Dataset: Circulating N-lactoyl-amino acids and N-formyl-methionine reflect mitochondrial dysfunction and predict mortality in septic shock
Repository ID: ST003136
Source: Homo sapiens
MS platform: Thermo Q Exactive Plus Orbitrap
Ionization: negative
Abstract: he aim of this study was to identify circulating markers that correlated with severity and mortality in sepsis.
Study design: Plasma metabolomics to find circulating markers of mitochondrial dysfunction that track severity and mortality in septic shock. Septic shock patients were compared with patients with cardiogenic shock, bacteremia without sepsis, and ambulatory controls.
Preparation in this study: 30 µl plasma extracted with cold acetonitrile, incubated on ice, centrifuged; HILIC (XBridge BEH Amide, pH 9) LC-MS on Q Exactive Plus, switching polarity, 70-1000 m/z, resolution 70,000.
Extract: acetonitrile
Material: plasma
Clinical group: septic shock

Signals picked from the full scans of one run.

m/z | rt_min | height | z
288.049 | 2.85 | 4.3e5 | 1
99.009 | 2.85 | 3.1e5 | -
532.218 | 2.85 | 2.4e5 | -
436.136 | 2.85 | 1.7e5 | -
123.045 | 2.85 | 1.7e5 | -
79.957 | 2.85 | 1.6e5 | -
291.059 | 2.85 | 1.5e5 | -
586.170 | 2.85 | 1.2e5 | -
117.060 | 2.85 | 9.1e4 | -
122.025 | 2.85 | 9.1e4 | -
369.078 | 2.85 | 7.2e4 | -
169.039 | 2.85 | 6.9e4 | -
84.592 | 2.85 | 5.0e4 | -
143.108 | 2.87 | 6.8e5 | -
558.198 | 2.87 | 6.1e5 | -
369.394 | 2.87 | 1.3e5 | -
86.982 | 2.87 | 1.1e5 | -
262.054 | 2.87 | 7.2e4 | -
178.039 | 2.89 | 7.4e5 | -
178.035 | 2.89 | 3.0e5 | -
93.010 | 2.89 | 1.7e5 | -
266.067 | 2.89 | 1.5e5 | -
467.151 | 2.89 | 1.1e5 | -
962.339 | 2.89 | 8.2e4 | -
89.991 | 2.89 | 5.8e4 | -
277.976 | 2.91 | 8.8e5 | 1
77.040 | 2.91 | 5.0e5 | -
178.077 | 2.91 | 3.4e5 | -
302.042 | 2.91 | 2.5e5 | -
571.199 | 2.91 | 2.4e5 | -
395.065 | 2.91 | 1.6e5 | -
467.138 | 2.91 | 1.3e5 | -
639.192 | 2.91 | 1.2e5 | -
771.235 | 2.91 | 9.1e4 | -
119.060 | 2.91 | 8.1e4 | -
304.023 | 2.91 | 7.4e4 | -
241.047 | 2.91 | 6.6e4 | -
960.631 | 2.91 | 6.6e4 | -
308.071 | 2.91 | 6.4e4 | -
411.105 | 2.91 | 5.5e4 | -
362.119 | 2.91 | 5.3e4 | -
346.093 | 2.93 | 9.4e5 | 1
79.957 | 2.93 | 4.6e5 | -
449.149 | 2.93 | 3.0e5 | 1
84.009 | 2.93 | 2.8e5 | -
559.202 | 2.93 | 2.4e5 | -
274.039 | 2.93 | 1.7e5 | -
263.068 | 2.93 | 1.3e5 | -
368.916 | 2.93 | 1.3e5 | -
756.316 | 2.93 | 1.1e5 | -
533.222 | 2.93 | 1.0e5 | -
82.261 | 2.93 | 9.7e4 | -
96.985 | 2.93 | 8.4e4 | -
682.320 | 2.93 | 8.2e4 | -
276.028 | 2.93 | 7.7e4 | -
94.984 | 2.93 | 7.6e4 | -
275.982 | 2.93 | 6.2e4 | -
104.026 | 2.93 | 6.0e4 | -
94.951 | 2.93 | 5.5e4 | -
117.098 | 2.93 | 4.6e4 | -
132.020 | 2.93 | 4.2e4 | -
85.005 | 2.95 | 1.0e6 | -
96.977 | 2.95 | 5.4e5 | -
616.207 | 2.95 | 2.3e5 | 1
133.051 | 2.95 | 1.5e5 | -
169.012 | 2.95 | 1.3e5 | -
95.984 | 2.95 | 1.2e5 | -
74.025 | 2.95 | 1.0e5 | -
300.040 | 2.95 | 7.9e4 | -
481.138 | 2.95 | 7.5e4 | -
127.015 | 2.95 | 6.0e4 | -
110.036 | 2.95 | 5.2e4 | -
117.051 | 2.95 | 4.7e4 | -
94.005 | 2.95 | 4.2e4 | -
83.025 | 2.97 | 9.5e5 | 1
95.980 | 2.97 | 1.5e5 | -
447.085 | 2.97 | 1.4e5 | -
263.023 | 2.97 | 1.2e5 | -
195.103 | 2.97 | 1.0e5 | -
134.056 | 2.97 | 8.3e4 | -
106.041 | 2.97 | 7.7e4 | -
581.241 | 2.97 | 6.2e4 | -
78.919 | 2.97 | 3.9e4 | -
151.061 | 2.99 | 4.7e5 | -
284.089 | 2.99 | 2.1e5 | -
178.080 | 2.99 | 1.9e5 | -
368.075 | 2.99 | 1.7e5 | -
158.939 | 2.99 | 6.3e4 | -
178.093 | 2.99 | 6.1e4 | -
126.031 | 2.99 | 5.6e4 | -
122.033 | 3.01 | 2.6e5 | -
170.997 | 3.01 | 2.1e5 | -
149.046 | 3.01 | 1.6e5 | -
515.077 | 3.01 | 1.4e5 | -
493.096 | 3.01 | 1.3e5 | -
131.071 | 3.03 | 7.4e5 | -
638.189 | 3.03 | 3.0e5 | -
755.312 | 3.03 | 2.8e5 | -
103.004 | 3.03 | 2.6e5 | -
784.259 | 3.03 | 2.0e5 | 1
753.298 | 3.03 | 1.8e5 | -
561.182 | 3.03 | 1.7e5 | -
124.002 | 3.03 | 1.3e5 | -
460.147 | 3.03 | 1.2e5 | -
142.020 | 3.03 | 1.1e5 | -
234.081 | 3.03 | 8.9e4 | -
364.015 | 3.03 | 8.0e4 | -
172.098 | 3.03 | 7.7e4 | -
177.041 | 3.03 | 7.5e4 | -
572.201 | 3.03 | 6.0e4 | -
260.054 | 3.05 | 6.0e5 | -
91.030 | 3.05 | 2.6e5 | -
216.033 | 3.05 | 1.9e5 | -
341.110 | 3.05 | 1.5e5 | -
356.099 | 3.05 | 1.3e5 | -
134.047 | 3.05 | 1.3e5 | -
368.924 | 3.05 | 1.1e5 | -
175.098 | 3.05 | 8.0e4 | -
810.302 | 3.05 | 7.8e4 | -
651.252 | 3.05 | 7.6e4 | -
180.051 | 3.05 | 6.9e4 | -
123.056 | 3.05 | 4.0e4 | -
179.038 | 3.07 | 1.4e5 | -
262.620 | 3.07 | 7.8e4 | -
335.078 | 3.07 | 6.5e4 | -
227.202 | 3.07 | 5.9e4 | -
551.213 | 3.07 | 5.7e4 | -
102.010 | 3.07 | 5.5e4 | -
200.033 | 3.09 | 2.4e5 | -
132.075 | 3.09 | 8.4e4 | -
382.091 | 3.09 | 7.8e4 | -
199.170 | 3.09 | 7.1e4 | -
562.188 | 3.09 | 6.9e4 | -
322.076 | 3.09 | 6.6e4 | -
439.163 | 3.09 | 5.5e4 | -
275.982 | 3.09 | 5.4e4 | -
167.066 | 3.09 | 4.4e4 | -
360.109 | 3.11 | 2.9e5 | -
580.132 | 3.11 | 1.2e5 | -
296.021 | 3.11 | 1.2e5 | -
158.083 | 3.11 | 7.8e4 | -
261.057 | 3.11 | 7.5e4 | -
321.182 | 3.11 | 4.9e4 | -
253.145 | 3.11 | 4.5e4 | -
83.025 | 3.13 | 1.0e6 | 1
178.128 | 3.13 | 7.3e5 | -
147.066 | 3.13 | 4.5e5 | -
157.087 | 3.13 | 3.0e5 | -
141.092 | 3.13 | 3.0e5 | -
487.126 | 3.13 | 1.8e5 | -
427.114 | 3.15 | 5.6e5 | -
238.007 | 3.15 | 3.3e5 | -
429.111 | 3.15 | 1.5e5 | -
613.225 | 3.17 | 6.0e5 | 1
202.072 | 3.17 | 2.3e5 | -
269.151 | 3.19 | 9.8e5 | 1
368.117 | 3.19 | 9.4e5 | -
77.040 | 3.19 | 7.3e5 | -
411.105 | 3.19 | 1.9e5 | -
282.047 | 3.19 | 1.1e5 | -
308.071 | 3.19 | 9.8e4 | -
432.105 | 3.19 | 8.8e4 | -
343.994 | 3.19 | 7.4e4 | -
370.113 | 3.19 | 6.7e4 | -
339.050 | 3.21 | 1.0e6 | 1
243.077 | 3.21 | 4.7e5 | 1
422.121 | 3.21 | 4.5e5 | -
112.047 | 3.21 | 3.5e5 | -
92.026 | 3.21 | 1.7e5 | -
443.109 | 3.21 | 7.6e4 | -
150.025 | 3.23 | 9.2e5 | -
178.076 | 3.23 | 5.7e5 | -
111.020 | 3.23 | 5.1e5 | -
173.005 | 3.23 | 3.2e5 | -
286.925 | 3.23 | 2.4e5 | -
410.128 | 3.23 | 1.6e5 | -
137.892 | 3.23 | 1.3e5 | -
474.052 | 3.23 | 1.3e5 | -
147.030 | 3.23 | 1.2e5 | -
250.949 | 3.23 | 1.2e5 | -
123.902 | 3.23 | 1.0e5 | -
136.028 | 3.23 | 9.7e4 | -
154.937 | 3.23 | 9.5e4 | -
134.055 | 3.23 | 9.2e4 | -
113.049 | 3.25 | 1.0e6 | -
136.892 | 3.25 | 8.9e5 | -
171.008 | 3.25 | 7.0e5 | -
245.139 | 3.25 | 6.0e5 | -
150.887 | 3.25 | 5.0e5 | -
288.922 | 3.25 | 2.9e5 | -
186.040 | 3.25 | 2.4e5 | -
190.053 | 3.25 | 1.9e5 | -
152.939 | 3.25 | 1.8e5 | -
167.837 | 3.25 | 1.2e5 | -
140.047 | 3.25 | 1.1e5 | -
110.025 | 3.25 | 1.1e5 | -
148.040 | 3.27 | 1.0e6 | -
135.895 | 3.27 | 3.5e5 | -
85.030 | 3.27 | 3.5e5 | -
145.049 | 3.27 | 2.6e5 | -
